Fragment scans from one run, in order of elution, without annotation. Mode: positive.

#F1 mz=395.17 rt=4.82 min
(395.1736, 100); (377.1626, 84); (377.1160, 44); (359.1494, 69); (349.1293, 35); (341.1395, 44); (331.1544, 69); (331.1177, 51); (313.1431, 58); (303.1226, 37); (285.1479, 43); (285.1127, 42); (271.1327, 36); (267.1387, 43); (225.1274, 34); (157.1015, 38); (109.0648, 41); (97.0649, 33)

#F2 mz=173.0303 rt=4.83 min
(173.0303, 3); (150.0143, 100); (132.0037, 20); (122.0193, 63); (99.0033, 11); (97.0077, 3)

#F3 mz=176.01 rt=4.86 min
(176.0135, 16); (166.0292, 5); (158.0030, 23); (148.0186, 6); (130.0079, 3); (125.0026, 100); (106.9920, 38); (97.0077, 26); (78.9972, 5)

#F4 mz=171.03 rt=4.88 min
(148.0186, 100); (130.0080, 56); (120.0237, 43); (102.0130, 3); (97.0077, 76); (78.9973, 9)

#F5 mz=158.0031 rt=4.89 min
(158.0027, 2); (148.0183, 3); (125.0023, 100); (106.9918, 49); (97.0075, 46); (78.9971, 10)

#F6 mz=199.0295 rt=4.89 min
(176.0134, 29); (158.0030, 46); (148.0185, 3); (125.0025, 100); (106.9919, 42); (97.0076, 18); (78.9972, 4)

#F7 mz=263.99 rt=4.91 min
(254.0033, 2); (241.1049, 7); (240.9718, 25); (235.9926, 5); (222.9614, 100); (194.9663, 3); (178.9714, 14); (173.0059, 8)

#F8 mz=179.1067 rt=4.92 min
(179.1067, 100); (161.0963, 27); (151.1117, 5); (137.0960, 4); (137.0599, 3); (136.0463, 5); (135.1170, 3); (133.1013, 52); (133.0654, 4); (121.0650, 5); (119.0856, 8); (116.0019, 4); (109.1013, 4); (107.0856, 23); (105.0700, 14); (97.9914, 3); (93.0701, 9); (91.0543, 6)

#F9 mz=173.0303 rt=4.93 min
(173.0303, 3); (150.0143, 100); (132.0036, 20); (122.0193, 64); (99.0033, 11); (97.0077, 3)

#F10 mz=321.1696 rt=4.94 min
(321.1729, 21); (303.1595, 59); (303.1250, 14); (285.1486, 13); (261.1486, 100); (257.1150, 11); (245.1171, 10); (243.1373, 10); (219.1017, 14); (215.1071, 11); (191.1068, 19); (182.0270, 12); (177.0548, 13); (151.0758, 11); (149.0600, 38); (145.1013, 14); (123.0442, 13); (107.0856, 12)

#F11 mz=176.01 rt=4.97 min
(176.0136, 16); (166.0292, 5); (158.0031, 24); (148.0186, 7); (130.0079, 3); (125.0026, 100); (106.9920, 38); (97.0077, 26); (78.9972, 5)

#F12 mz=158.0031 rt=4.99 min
(158.0028, 2); (148.0184, 3); (125.0024, 100); (106.9919, 48); (97.0076, 46); (78.9971, 10)

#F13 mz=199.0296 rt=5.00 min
(176.0134, 29); (158.0030, 45); (148.0185, 3); (125.0025, 100); (106.9919, 42); (97.0076, 18); (78.9972, 4)

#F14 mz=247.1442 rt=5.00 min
(247.1448, 65); (230.1179, 29); (229.1370, 3); (218.1057, 2); (212.1073, 10); (204.1387, 3); (202.1228, 100); (200.0943, 3); (188.1074, 4); (187.1126, 3); (184.1127, 3); (176.1437, 2); (176.1073, 4); (174.1278, 12); (174.0916, 13); (159.1168, 3); (148.1123, 3); (147.0554, 5)

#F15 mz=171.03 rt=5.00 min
(148.0186, 100); (130.0080, 57); (120.0237, 45); (102.0130, 4); (97.0077, 75); (83.0857, 3); (78.9973, 9)

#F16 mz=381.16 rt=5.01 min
(381.1546, 100); (363.1444, 85); (345.1708, 35); (345.1342, 57); (335.1499, 47); (335.1087, 34); (317.1387, 96); (299.1276, 58); (289.1437, 37); (275.1279, 34); (271.1331, 64); (257.1172, 41); (243.1382, 34); (229.1217, 42); (199.1121, 34); (157.1014, 36); (145.1013, 33); (119.0858, 33)

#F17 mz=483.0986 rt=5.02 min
(483.0989, 100); (355.1870, 42); (341.1713, 12); (325.1757, 96); (325.1416, 5); (323.1598, 2); (310.1522, 7); (309.1444, 3); (308.1368, 2); (281.1495, 8); (266.1625, 6); (257.1133, 34); (251.1389, 3); (185.0926, 2)

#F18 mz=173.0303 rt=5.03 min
(173.0302, 3); (150.0143, 100); (132.0036, 20); (122.0193, 66); (99.0033, 11); (97.0077, 3)

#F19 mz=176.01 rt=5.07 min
(176.0135, 16); (166.0292, 5); (158.0030, 23); (148.0186, 7); (130.0079, 3); (125.0026, 100); (106.9920, 38); (97.0077, 26); (78.9972, 5)

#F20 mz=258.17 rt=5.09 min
(241.1432, 5); (241.1076, 7); (240.1597, 15); (234.9523, 6); (226.1410, 7); (226.1234, 4); (226.1042, 5); (223.1328, 5); (222.1500, 6); (217.0454, 4); (212.1650, 13); (208.1334, 14); (183.1019, 4); (180.1385, 5); (130.1227, 10); (111.0440, 5); (98.0965, 100); (81.0701, 12)

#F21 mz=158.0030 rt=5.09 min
(148.0184, 2); (125.0024, 100); (106.9918, 48); (97.0075, 46); (78.9971, 10)

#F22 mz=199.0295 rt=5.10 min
(176.0134, 28); (158.0029, 46); (148.0185, 3); (125.0025, 100); (106.9919, 42); (97.0076, 19); (78.9972, 4)

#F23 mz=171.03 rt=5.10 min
(148.0186, 100); (130.0080, 55); (120.0237, 42); (102.0130, 3); (97.0077, 75); (78.9972, 9)

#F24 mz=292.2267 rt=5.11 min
(292.2268, 100); (274.1450, 1); (274.1080, 2); (274.0753, 2); (268.9660, 3); (251.0879, 1); (250.9561, 13); (246.1125, 1); (246.0804, 3); (240.9718, 9); (234.1853, 1); (222.9614, 37); (194.9670, 2); (178.9714, 6); (129.0910, 1); (98.0966, 1)

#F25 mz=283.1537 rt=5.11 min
(283.1528, 100); (265.1436, 44); (265.1045, 24); (247.1329, 29); (219.1012, 21); (209.0812, 50); (205.1222, 25); (191.1069, 31); (191.0705, 21); (181.1220, 21); (181.0863, 22); (177.0914, 29); (163.1120, 89); (163.0763, 23); (149.0962, 33); (135.0805, 27); (121.1016, 22); (107.0857, 28)

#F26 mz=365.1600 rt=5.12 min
(365.1599, 100); (347.1501, 66); (347.1115, 22); (329.1384, 45); (319.1555, 28); (319.1175, 21); (305.1388, 23); (301.1439, 62); (287.1293, 23); (283.1331, 38); (273.1458, 25); (273.1157, 21); (255.1381, 31); (241.1213, 24); (213.1267, 23); (201.0908, 22); (171.1170, 21); (131.0857, 23)

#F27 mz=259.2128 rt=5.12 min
(259.2129, 84); (242.1863, 8); (224.1364, 3); (213.1281, 3); (210.1604, 37); (200.1648, 33); (185.1648, 2); (171.1169, 2); (168.1385, 100); (157.1015, 2); (136.0755, 3); (124.0759, 26); (114.1279, 23); (114.0663, 84); (107.0853, 3); (97.1013, 5); (84.0446, 14); (81.0701, 2)

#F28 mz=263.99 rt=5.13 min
(254.0034, 3); (241.1047, 8); (240.9718, 24); (235.9929, 4); (222.9614, 100); (194.9661, 3); (178.9713, 15); (173.0059, 11)

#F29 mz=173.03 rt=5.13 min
(173.0302, 3); (150.0142, 100); (132.0036, 20); (122.0193, 64); (99.0033, 11); (97.0077, 3)

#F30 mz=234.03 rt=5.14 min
(229.0291, 100); (228.9624, 12); (216.1031, 3); (211.0184, 43); (210.9508, 23); (201.0340, 21); (185.0393, 6); (183.0237, 6); (105.0336, 18); (102.9704, 2); (97.0078, 26); (84.9599, 12); (78.9973, 4)

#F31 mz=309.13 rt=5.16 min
(309.1320, 100); (291.1598, 33); (291.1233, 49); (273.1477, 27); (263.1281, 35); (245.1535, 23); (245.1169, 44); (231.1016, 22); (217.1230, 38); (203.1069, 40); (189.1276, 20); (175.1119, 27); (173.0966, 21); (171.1162, 22); (161.0967, 21); (159.1171, 26); (157.1007, 20); (131.0858, 22)

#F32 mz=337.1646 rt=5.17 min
(337.1641, 100); (319.1550, 45); (319.1180, 29); (301.1432, 29); (291.1590, 23); (291.1231, 32); (277.1432, 23); (273.1481, 33); (273.1140, 23); (255.1385, 28); (217.1222, 21); (203.1069, 27); (199.1122, 21); (189.0913, 24); (173.0966, 23); (171.1168, 21); (157.1016, 24); (145.1012, 22)

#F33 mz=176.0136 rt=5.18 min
(176.0135, 16); (166.0292, 5); (158.0030, 24); (148.0185, 7); (130.0079, 3); (125.0025, 100); (106.9920, 38); (97.0077, 26); (78.9972, 4)

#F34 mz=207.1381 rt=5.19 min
(207.1379, 41); (189.1276, 14); (189.0909, 3); (161.0963, 5); (151.0755, 6); (149.0962, 3); (147.1168, 3); (147.0806, 4); (133.1012, 3); (123.1169, 42); (123.0810, 2); (119.0857, 4); (107.0856, 2); (105.0701, 2); (85.0286, 100); (81.0700, 3)

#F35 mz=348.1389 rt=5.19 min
(325.1228, 100); (307.1117, 19); (292.0883, 4); (289.1017, 5); (285.0913, 24); (267.0808, 38); (223.0916, 2)

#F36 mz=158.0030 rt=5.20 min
(158.0029, 2); (148.0184, 2); (125.0024, 100); (106.9919, 48); (97.0076, 46); (78.9972, 10)

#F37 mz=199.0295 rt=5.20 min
(176.0135, 28); (158.0030, 45); (148.0186, 3); (125.0025, 100); (106.9920, 42); (97.0077, 18); (78.9972, 4)

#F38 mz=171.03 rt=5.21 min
(148.0186, 100); (130.0080, 57); (120.0237, 45); (102.0130, 3); (97.0077, 75); (78.9972, 9)

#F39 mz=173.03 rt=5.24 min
(173.0302, 3); (150.0143, 100); (132.0036, 21); (122.0193, 63); (99.0033, 11); (97.0077, 3)

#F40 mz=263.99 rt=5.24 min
(254.0030, 3); (241.1048, 9); (240.9718, 24); (235.9929, 4); (222.9615, 100); (194.9662, 3); (192.0035, 2); (178.9714, 13); (173.0059, 11)

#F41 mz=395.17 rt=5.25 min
(395.1718, 100); (377.1606, 80); (377.1217, 30); (359.1493, 60); (349.1601, 36); (349.1306, 34); (331.1541, 72); (331.1167, 28); (313.1431, 51); (285.1489, 42); (271.1335, 32); (257.1180, 29); (253.1227, 35); (229.1225, 38); (171.1165, 39); (157.1012, 39); (145.1015, 33); (95.0492, 31)

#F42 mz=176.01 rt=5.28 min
(176.0135, 16); (166.0292, 5); (158.0030, 23); (148.0185, 7); (130.0079, 3); (125.0025, 100); (106.9920, 38); (97.0077, 26); (78.9972, 4)

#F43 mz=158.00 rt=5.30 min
(148.0185, 3); (125.0024, 100); (106.9919, 48); (97.0076, 46); (78.9972, 10)

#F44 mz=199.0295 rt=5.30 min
(176.0135, 29); (158.0030, 46); (148.0186, 3); (130.0078, 2); (125.0025, 100); (106.9920, 42); (97.0077, 18); (78.9972, 4)

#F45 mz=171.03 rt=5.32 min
(148.0186, 100); (130.0081, 56); (120.0237, 44); (102.0130, 3); (97.0077, 76); (78.9973, 9)

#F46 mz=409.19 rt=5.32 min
(409.1906, 56); (391.1805, 74); (391.1339, 85); (373.1661, 69); (373.1261, 53); (363.1426, 70); (345.1716, 70); (345.1338, 100); (327.1601, 75); (327.1222, 52); (271.1331, 58); (229.1229, 57); (187.1120, 53); (157.1017, 57); (147.0806, 52); (119.0857, 61); (109.0650, 53); (95.0492, 54)

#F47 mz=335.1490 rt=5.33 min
(335.1487, 100); (317.1760, 26); (317.1393, 36); (299.1642, 18); (299.1278, 22); (289.1439, 27); (271.1692, 14); (271.1335, 27); (257.1148, 15); (243.1376, 24); (229.1219, 26); (211.1120, 14); (199.1121, 14); (187.1118, 18); (173.0964, 13); (171.1171, 14); (157.1018, 16); (145.1013, 15)

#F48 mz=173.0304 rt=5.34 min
(173.0302, 3); (150.0143, 100); (132.0036, 20); (122.0193, 65); (99.0033, 11); (97.0077, 3)

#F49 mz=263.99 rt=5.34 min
(254.0598, 2); (254.0036, 2); (241.1049, 10); (240.9719, 26); (235.9929, 4); (222.9615, 100); (194.9662, 3); (178.9715, 13); (173.0060, 12)

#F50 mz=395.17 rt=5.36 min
(395.1678, 100); (377.1609, 73); (377.1221, 37); (359.1500, 68); (349.1283, 35); (331.1554, 60); (331.1189, 41); (313.1433, 54); (289.1437, 30); (285.1490, 44); (271.1336, 37); (243.1381, 32); (215.1071, 31); (173.0964, 34); (145.1014, 36); (133.1015, 32); (105.0701, 34); (97.0649, 30)

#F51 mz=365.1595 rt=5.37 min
(365.1595, 100); (347.1506, 61); (347.1113, 19); (329.1385, 40); (319.1548, 38); (301.1440, 49); (297.2166, 33); (287.1284, 22); (283.1334, 27); (273.1481, 28); (259.1317, 20); (255.1387, 25); (241.1219, 26); (171.1167, 22); (157.1017, 26); (147.0810, 21); (119.0856, 25); (109.0654, 20)

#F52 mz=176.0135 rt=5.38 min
(176.0136, 15); (166.0293, 5); (158.0031, 23); (148.0186, 7); (130.0080, 3); (125.0026, 100); (106.9920, 38); (97.0077, 25); (78.9972, 4)

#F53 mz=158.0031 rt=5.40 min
(158.0029, 2); (148.0185, 2); (125.0025, 100); (106.9919, 48); (97.0076, 45); (78.9972, 11)

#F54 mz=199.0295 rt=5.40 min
(176.0136, 29); (158.0031, 46); (148.0186, 3); (130.0079, 2); (125.0026, 100); (106.9920, 42); (97.0077, 19); (78.9972, 4)

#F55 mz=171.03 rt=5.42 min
(148.0187, 100); (130.0081, 58); (120.0237, 45); (102.0131, 3); (97.0078, 75); (78.9973, 10)

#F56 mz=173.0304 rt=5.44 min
(173.0303, 3); (150.0144, 100); (132.0037, 20); (122.0194, 64); (99.0034, 11); (97.0077, 3)

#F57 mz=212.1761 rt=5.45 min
(212.1762, 77); (188.9735, 3); (170.1543, 100); (152.1437, 43)

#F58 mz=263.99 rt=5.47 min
(254.0030, 3); (246.1116, 2); (241.1049, 12); (240.9720, 23); (235.9933, 5); (222.9616, 100); (194.9662, 3); (178.9715, 13); (173.0061, 13)

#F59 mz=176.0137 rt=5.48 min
(176.0136, 16); (166.0293, 5); (158.0031, 23); (148.0187, 7); (130.0080, 3); (125.0026, 100); (106.9921, 37); (97.0077, 25); (78.9973, 4)

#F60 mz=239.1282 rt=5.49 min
(239.1280, 100); (221.1176, 13); (207.1020, 10); (193.1228, 7); (189.0915, 10); (179.1071, 54); (165.0914, 6); (161.0965, 16); (151.1121, 5); (147.0809, 6); (139.0757, 15); (137.0964, 7); (137.0601, 9); (133.1016, 9); (123.0807, 5); (119.0859, 8); (115.0392, 20); (107.0857, 6)

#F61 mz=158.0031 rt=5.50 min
(158.0030, 2); (148.0186, 2); (125.0025, 100); (106.9920, 48); (97.0077, 46); (78.9972, 10)

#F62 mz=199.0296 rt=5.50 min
(176.0136, 29); (158.0031, 46); (148.0187, 3); (125.0026, 100); (106.9920, 43); (97.0077, 19); (78.9973, 4)

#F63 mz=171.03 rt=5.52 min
(148.0187, 100); (130.0081, 57); (120.0238, 45); (102.0131, 3); (97.0078, 75); (89.0711, 7); (78.9973, 9)

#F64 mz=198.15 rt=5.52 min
(198.1490, 14); (180.1385, 7); (179.9910, 4); (174.9853, 100); (156.9753, 6); (152.1435, 2); (144.9662, 2); (126.9556, 3)

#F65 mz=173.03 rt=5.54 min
(173.0303, 3); (150.0144, 100); (132.0037, 20); (122.0194, 64); (99.0034, 11); (97.0077, 3)

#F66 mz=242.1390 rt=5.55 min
(242.1397, 4); (236.9746, 5); (225.1127, 35); (208.9793, 4); (207.1021, 69); (189.0914, 65); (179.1070, 100); (165.0914, 34); (163.1122, 9); (161.0965, 41); (153.0914, 8); (151.1122, 4); (147.0807, 15); (133.1014, 10); (125.0964, 13); (119.0858, 19); (107.0858, 7); (105.0702, 5)

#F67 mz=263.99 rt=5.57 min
(254.0035, 3); (241.1050, 11); (240.9719, 24); (235.9930, 5); (222.9615, 100); (194.9664, 3); (192.0032, 2); (178.9714, 13); (173.0061, 13)

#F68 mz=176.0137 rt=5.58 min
(176.0136, 16); (166.0293, 6); (158.0031, 23); (148.0186, 8); (130.0080, 3); (125.0026, 100); (106.9920, 38); (97.0077, 26); (78.9972, 4)

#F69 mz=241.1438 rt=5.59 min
(241.1435, 45); (223.1333, 61); (222.9616, 57); (205.1228, 70); (181.1227, 48); (177.1278, 38); (165.0913, 36); (163.1120, 77); (159.1172, 39); (147.0807, 24); (145.1014, 22); (137.0964, 17); (135.1170, 17); (125.0963, 76); (123.0806, 41); (121.1014, 32); (119.0858, 34); (107.0857, 100)

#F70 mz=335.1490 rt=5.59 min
(335.1486, 100); (318.1354, 26); (317.1768, 18); (317.1392, 51); (299.1278, 16); (289.1438, 31); (286.1076, 16); (271.1332, 33); (243.1384, 24); (229.1232, 22); (225.1284, 18); (215.1066, 18); (201.1278, 18); (173.0961, 16); (171.1172, 15); (157.1021, 17); (145.1019, 18); (119.0857, 17)

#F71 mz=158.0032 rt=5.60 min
(158.0030, 2); (148.0186, 2); (125.0025, 100); (106.9920, 48); (97.0077, 44); (78.9972, 9)

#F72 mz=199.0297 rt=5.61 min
(176.0136, 29); (158.0031, 46); (148.0186, 3); (130.0079, 2); (125.0026, 100); (106.9920, 43); (97.0077, 19); (78.9972, 4)

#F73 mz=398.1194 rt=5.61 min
(398.1182, 46); (380.1080, 43); (363.1819, 10); (363.1430, 11); (351.0822, 49); (335.1497, 10); (317.1393, 8); (265.0086, 100); (235.1699, 8); (155.1070, 31); (149.0964, 10); (137.0963, 12); (127.1119, 39); (119.0858, 9); (109.1015, 14); (107.0859, 9); (93.0700, 12); (81.0703, 8)

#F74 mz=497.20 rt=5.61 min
(497.2013, 89); (447.3474, 4); (433.1479, 10); (349.1841, 100); (203.1071, 4); (185.1328, 3); (173.0968, 4); (171.1171, 5); (161.0963, 4); (133.1015, 5); (131.0862, 5); (123.0806, 5); (121.0652, 4); (120.0811, 4); (119.0858, 4); (109.0647, 4); (107.0857, 4); (86.0967, 4)

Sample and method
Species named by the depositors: Pseudonitzschia
Instrument: Q-Exactive
This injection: extract: unfiltered; setting: coastal seawater site; material: coastal seawater dissolved organic matter
Dataset: Pseudonitzschia Metabolomes
Keywords: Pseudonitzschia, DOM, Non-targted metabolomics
